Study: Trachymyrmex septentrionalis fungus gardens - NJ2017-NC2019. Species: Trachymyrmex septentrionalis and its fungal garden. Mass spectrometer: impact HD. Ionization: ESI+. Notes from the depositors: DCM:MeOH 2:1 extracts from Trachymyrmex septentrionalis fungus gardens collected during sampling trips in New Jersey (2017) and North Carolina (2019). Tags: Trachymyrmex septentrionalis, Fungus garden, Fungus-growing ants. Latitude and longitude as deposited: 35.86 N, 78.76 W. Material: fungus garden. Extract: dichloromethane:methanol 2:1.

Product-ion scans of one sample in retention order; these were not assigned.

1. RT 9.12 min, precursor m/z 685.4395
[
1. 249.093=39
2. 254.264=38
3. 264.253=138
4. 265.232=53
5. 282.263=332
6. 283.272=109
7. 300.278=216
8. 384.376=61
9. 558.501=38
10. 559.464=45
11. 599.500=102
12. 648.630=65
13. 666.638=193
14. 667.642=73
15. 682.572=63
16. 683.578=73
17. 683.624=57
18. 685.435=999
]

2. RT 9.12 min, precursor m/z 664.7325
[
1. 90.943=44
2. 136.034=64
3. 197.058=52
4. 352.385=359
5. 353.388=131
6. 356.374=59
7. 495.265=51
8. 646.724=89
9. 647.718=69
10. 664.733=999
]

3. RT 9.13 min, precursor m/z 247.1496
[
1. 107.028=77
2. 124.057=999
3. 125.060=95
4. 148.060=260
5. 149.064=23
6. 165.089=103
7. 166.091=23
8. 189.092=35
]

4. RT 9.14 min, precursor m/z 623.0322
[
1. 269.922=58
2. 289.929=46
3. 290.912=47
4. 291.923=47
5. 331.942=106
6. 333.938=43
7. 351.951=77
8. 353.944=45
9. 393.962=207
10. 413.970=153
11. 415.964=111
12. 455.980=182
13. 457.980=55
14. 475.990=214
15. 477.984=388
16. 540.003=867
17. 541.007=105
18. 558.015=298
19. 620.706=68
20. 623.032=999
]

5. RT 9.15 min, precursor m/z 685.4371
[
1. 158.937=44
2. 264.252=152
3. 265.232=41
4. 282.265=257
5. 283.266=100
6. 300.278=136
7. 559.463=57
8. 599.495=75
9. 600.507=62
10. 648.633=89
11. 666.639=247
12. 667.653=93
13. 682.606=49
14. 683.508=44
15. 683.581=85
16. 683.626=76
17. 685.440=999
]

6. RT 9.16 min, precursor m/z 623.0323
[
1. 269.922=40
2. 289.928=56
3. 331.941=60
4. 351.952=54
5. 353.948=34
6. 393.963=163
7. 413.969=105
8. 415.967=83
9. 455.982=129
10. 457.979=48
11. 475.990=157
12. 477.986=296
13. 540.003=727
14. 541.006=67
15. 558.013=284
16. 620.706=38
17. 623.031=999
]

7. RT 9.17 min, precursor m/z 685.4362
[
1. 184.053=53
2. 190.880=54
3. 264.255=159
4. 267.103=75
5. 282.267=413
6. 283.269=140
7. 300.274=154
8. 559.468=143
9. 648.635=95
10. 666.645=351
11. 667.635=142
12. 668.641=99
13. 669.601=66
14. 682.562=82
15. 683.435=85
16. 683.571=87
17. 683.614=87
18. 685.439=999
]

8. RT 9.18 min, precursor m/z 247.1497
[
1. 83.024=22
2. 107.028=124
3. 124.057=999
4. 125.059=45
5. 148.059=200
6. 165.090=76
]

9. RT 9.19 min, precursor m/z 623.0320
[
1. 289.931=60
2. 290.913=41
3. 331.942=101
4. 351.949=73
5. 353.945=47
6. 373.953=38
7. 393.965=174
8. 395.961=40
9. 413.970=123
10. 415.965=137
11. 455.981=179
12. 457.980=53
13. 475.989=159
14. 477.986=393
15. 478.981=37
16. 540.004=881
17. 541.005=77
18. 558.015=267
19. 623.031=999
]

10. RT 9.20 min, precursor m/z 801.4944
[
1. 184.049=566
2. 194.981=999
3. 196.976=51
4. 216.900=60
5. 226.933=87
6. 333.231=54
7. 361.264=43
8. 362.268=43
9. 362.919=41
10. 499.335=252
11. 500.342=95
12. 517.336=50
13. 611.460=82
14. 629.477=209
15. 630.475=47
16. 631.491=50
17. 671.352=213
18. 672.353=112
19. 767.489=60
20. 799.694=40
21. 801.498=155
]

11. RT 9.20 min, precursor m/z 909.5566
[
1. 522.240=42
2. 539.242=61
3. 576.275=106
4. 577.274=55
5. 578.291=43
6. 594.274=84
7. 607.279=93
8. 608.305=58
9. 631.256=61
10. 637.290=44
11. 662.302=106
12. 663.318=146
13. 789.480=44
14. 905.578=210
15. 906.582=119
16. 907.544=129
17. 907.750=54
18. 909.558=999
]

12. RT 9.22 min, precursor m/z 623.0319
[
1. 269.923=50
2. 287.930=47
3. 289.930=51
4. 291.925=45
5. 331.943=112
6. 333.939=40
7. 351.952=68
8. 353.945=46
9. 371.959=41
10. 393.964=225
11. 395.960=44
12. 413.971=145
13. 415.965=117
14. 455.981=192
15. 457.979=52
16. 475.989=241
17. 477.985=366
18. 540.004=944
19. 541.007=103
20. 558.016=297
21. 623.030=999
]

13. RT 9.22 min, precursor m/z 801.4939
[
1. 86.060=39
2. 176.967=57
3. 184.050=795
4. 185.054=48
5. 194.982=999
6. 207.978=44
7. 216.903=40
8. 218.898=43
9. 226.932=45
10. 247.112=65
11. 294.923=34
12. 317.129=39
13. 361.265=67
14. 499.334=270
15. 595.473=42
16. 611.467=148
17. 614.486=35
18. 619.510=35
19. 629.482=95
20. 630.475=84
21. 631.489=40
22. 671.357=222
23. 672.349=47
24. 767.484=61
25. 768.496=39
26. 780.518=38
27. 799.605=47
28. 801.495=175
]

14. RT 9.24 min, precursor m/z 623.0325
[
1. 125.962=44
2. 289.929=63
3. 290.913=44
4. 291.926=49
5. 329.948=53
6. 331.943=90
7. 351.952=75
8. 393.962=208
9. 395.961=45
10. 413.970=134
11. 415.966=110
12. 416.954=38
13. 455.981=163
14. 457.981=62
15. 475.990=160
16. 477.984=362
17. 478.982=44
18. 540.003=899
19. 541.006=103
20. 558.014=299
21. 623.031=999
]

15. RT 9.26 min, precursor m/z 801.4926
[
1. 176.969=48
2. 184.050=786
3. 185.053=30
4. 186.057=28
5. 194.982=999
6. 198.952=61
7. 226.933=201
8. 294.930=32
9. 361.261=66
10. 362.919=39
11. 375.241=32
12. 479.369=31
13. 499.339=147
14. 500.341=49
15. 501.357=54
16. 611.464=56
17. 613.471=31
18. 614.493=47
19. 629.470=78
20. 630.477=60
21. 631.481=25
22. 671.353=106
23. 672.367=33
24. 738.462=60
25. 739.489=27
26. 798.551=39
27. 799.536=29
28. 801.497=147
]

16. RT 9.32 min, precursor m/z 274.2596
[
1. 88.041=70
2. 102.059=79
3. 150.076=53
4. 254.230=135
5. 256.246=222
6. 274.259=999
]

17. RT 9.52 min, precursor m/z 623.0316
[
1. 289.929=58
2. 291.925=41
3. 329.948=37
4. 331.942=85
5. 351.950=71
6. 353.944=39
7. 393.963=182
8. 395.959=37
9. 413.969=122
10. 415.965=107
11. 455.982=174
12. 457.979=47
13. 475.989=197
14. 477.985=360
15. 478.983=50
16. 540.004=936
17. 541.005=90
18. 558.014=285
19. 559.020=39
20. 623.031=999
]

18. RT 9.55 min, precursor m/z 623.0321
[
1. 269.921=42
2. 289.931=63
3. 291.925=37
4. 311.934=45
5. 329.946=55
6. 331.944=117
7. 333.938=38
8. 351.949=70
9. 353.946=49
10. 373.957=38
11. 393.963=217
12. 413.970=125
13. 415.965=114
14. 455.983=191
15. 457.977=62
16. 475.990=213
17. 477.985=362
18. 478.986=38
19. 540.004=923
20. 541.008=98
21. 558.015=321
22. 623.031=999
]

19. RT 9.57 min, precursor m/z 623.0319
[
1. 269.921=43
2. 287.934=40
3. 289.929=45
4. 291.926=37
5. 331.943=102
6. 333.939=38
7. 351.950=75
8. 353.946=40
9. 393.963=189
10. 395.959=40
11. 413.970=114
12. 415.966=118
13. 455.982=172
14. 457.977=55
15. 475.989=189
16. 477.985=325
17. 478.984=37
18. 540.004=888
19. 541.007=93
20. 558.015=269
21. 623.032=999
]

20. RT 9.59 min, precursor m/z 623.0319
[
1. 269.922=44
2. 289.929=56
3. 331.942=115
4. 333.938=40
5. 351.950=90
6. 393.963=216
7. 395.958=42
8. 413.970=138
9. 415.966=127
10. 455.982=179
11. 457.978=55
12. 475.989=218
13. 477.985=382
14. 478.982=38
15. 540.003=890
16. 541.007=104
17. 558.015=301
18. 559.017=41
19. 623.032=999
]

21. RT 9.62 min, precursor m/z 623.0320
[
1. 287.934=44
2. 289.929=54
3. 290.914=40
4. 291.924=37
5. 311.936=35
6. 329.946=38
7. 331.942=113
8. 333.938=40
9. 351.950=71
10. 353.945=37
11. 373.955=46
12. 393.963=187
13. 413.970=142
14. 415.966=131
15. 455.982=187
16. 457.980=55
17. 475.989=191
18. 477.985=347
19. 540.004=857
20. 541.005=99
21. 558.015=277
22. 623.032=999
]

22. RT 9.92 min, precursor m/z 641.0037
[
1. 488.976=250
2. 602.025=999
3. 622.033=226
]

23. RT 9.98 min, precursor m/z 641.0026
[
1. 602.022=999
2. 603.023=268
3. 622.032=443
4. 640.995=198
]
